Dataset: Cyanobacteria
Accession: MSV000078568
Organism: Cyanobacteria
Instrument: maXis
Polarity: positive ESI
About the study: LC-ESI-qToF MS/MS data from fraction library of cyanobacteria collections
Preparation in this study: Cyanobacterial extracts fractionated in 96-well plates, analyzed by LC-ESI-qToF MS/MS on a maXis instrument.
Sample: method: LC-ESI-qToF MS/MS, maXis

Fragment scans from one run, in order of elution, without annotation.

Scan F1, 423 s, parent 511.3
174.0 | 2
200.1 | 2
262.7 | 2
288.9 | 3
327.2 | 3
328.2 | 3
353.2 | 4
354.2 | 4
381.2 | 3
395.2 | 2
409.2 | 4
424.3 | 3
425.2 | 3
427.8 | 2
477.3 | 2
479.3 | 14
480.3 | 5
511.3 | 100

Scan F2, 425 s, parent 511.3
167.1 | 2
204.1 | 2
222.6 | 2
327.2 | 3
353.2 | 3
354.2 | 4
409.2 | 3
428.2 | 3
453.2 | 4
453.3 | 2
456.2 | 2
479.3 | 21
480.3 | 6
493.3 | 2
504.9 | 2
506.2 | 2
509.5 | 3
511.3 | 100

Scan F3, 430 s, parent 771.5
90.9 | 4
212.9 | 5
220.9 | 5
226.9 | 5
274.1 | 6
345.2 | 6
346.2 | 4
352.5 | 4
365.2 | 16
366.2 | 9
368.9 | 5
369.2 | 17
425.2 | 100
426.2 | 28
427.2 | 6
429.6 | 4
433.3 | 6
434.8 | 4

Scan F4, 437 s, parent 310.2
130.4 | 8
159.0 | 7
174.0 | 7
219.4 | 6
227.1 | 7
228.1 | 100
229.0 | 7
229.1 | 9
230.1 | 8
230.9 | 6
236.1 | 6
237.1 | 8
243.9 | 7
247.1 | 9
266.1 | 9
300.3 | 8
308.2 | 8
310.2 | 13

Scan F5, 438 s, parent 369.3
131.0 | 3
166.1 | 3
169.1 | 3
182.9 | 3
202.2 | 3
256.1 | 3
258.3 | 3
286.2 | 3
288.9 | 3
289.2 | 4
291.2 | 3
303.1 | 3
313.2 | 3
339.2 | 3
366.3 | 3
367.2 | 26
367.3 | 5
369.2 | 100

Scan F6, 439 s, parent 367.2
53.6 | 2
150.2 | 2
209.8 | 2
219.3 | 2
220.7 | 2
235.2 | 2
250.9 | 2
279.2 | 2
296.4 | 2
307.2 | 2
307.6 | 2
320.4 | 2
321.3 | 2
324.2 | 2
327.2 | 2
345.2 | 2
367.2 | 100
367.4 | 2

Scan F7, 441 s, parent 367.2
67.3 | 2
124.1 | 3
181.1 | 2
212.4 | 2
215.1 | 2
245.2 | 2
251.2 | 2
261.3 | 2
281.2 | 2
326.1 | 2
335.3 | 2
347.3 | 3
349.2 | 2
365.1 | 3
365.1 | 3
365.2 | 2
365.3 | 3
367.2 | 100

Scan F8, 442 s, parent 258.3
58.0 | 8
123.1 | 10
123.2 | 9
147.1 | 9
156.1 | 8
163.1 | 7
175.0 | 9
175.2 | 7
181.1 | 8
187.1 | 7
207.2 | 7
211.1 | 8
217.1 | 10
220.1 | 8
223.2 | 12
239.2 | 8
243.2 | 13
258.3 | 100

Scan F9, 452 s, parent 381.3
109.1 | 8
138.1 | 8
173.1 | 14
179.1 | 8
191.2 | 8
215.2 | 8
226.9 | 9
239.2 | 8
245.2 | 8
269.2 | 23
270.2 | 14
271.2 | 23
281.2 | 10
283.2 | 8
299.2 | 13
363.3 | 12
379.3 | 10
381.3 | 100

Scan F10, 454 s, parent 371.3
105.1 | 3
160.0 | 3
161.1 | 4
204.9 | 2
239.9 | 3
242.1 | 3
259.2 | 3
273.1 | 3
277.2 | 5
280.5 | 2
327.2 | 3
332.2 | 2
336.3 | 4
337.0 | 3
339.7 | 3
369.2 | 9
371.2 | 10
371.3 | 100

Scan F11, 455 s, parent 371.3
139.6 | 3
151.3 | 3
157.1 | 3
180.0 | 3
216.1 | 3
255.1 | 3
260.8 | 4
288.9 | 5
296.2 | 4
325.1 | 4
327.2 | 3
328.2 | 5
329.2 | 4
331.8 | 4
369.2 | 10
369.4 | 4
371.2 | 10
371.3 | 100

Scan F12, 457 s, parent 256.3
62.9 | 3
67.0 | 3
106.0 | 3
110.8 | 4
111.1 | 3
113.1 | 3
140.0 | 3
187.5 | 3
188.1 | 3
197.7 | 3
212.6 | 3
217.1 | 3
223.1 | 3
229.6 | 3
232.0 | 4
233.0 | 4
256.1 | 4
256.3 | 100
